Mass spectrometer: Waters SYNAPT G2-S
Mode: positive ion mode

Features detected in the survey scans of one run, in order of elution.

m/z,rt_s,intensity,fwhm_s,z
926.704,784,3.3e2,4,-
935.551,784,3.2e2,7,-
284.267,784,2.3e2,4,-
576.513,784,2.1e2,3,-
415.318,786,2.9e2,3,-
901.682,786,2.4e2,3,-
393.296,786,6.0e2,3,-
622.330,786,5.4e2,16,-
441.298,786,4.7e2,8,-
617.513,786,4.2e2,20,-
930.747,786,3.6e2,3,-
277.217,786,3.4e2,13,-
761.591,786,2.9e2,6,-
747.494,786,2.6e2,4,-
911.745,786,2.6e2,5,-
645.494,786,2.1e2,2,-
797.539,786,5.7e2,5,-
933.547,786,5.5e2,5,-
913.577,786,5.3e2,2,-
683.500,786,4.5e2,5,-
923.568,786,4.5e2,5,-
284.296,786,4.4e2,8,-
228.232,786,4.3e2,14,-
793.671,786,4.3e2,13,-
787.576,786,4.0e2,15,-
927.736,786,4.0e2,13,-
957.692,786,3.8e2,6,-
799.572,786,3.4e2,3,-
797.624,786,3.4e2,5,-
673.532,786,3.4e2,4,-
679.565,786,3.3e2,8,-
603.497,786,3.2e2,14,-
667.529,786,2.9e2,3,-
591.532,786,2.9e2,7,-
162.064,786,2.7e2,3,-
759.568,786,2.5e2,3,-
313.273,787,5.2e2,24,-
945.779,787,4.4e2,6,-
605.479,787,4.1e2,6,-
241.236,787,3.9e2,16,-
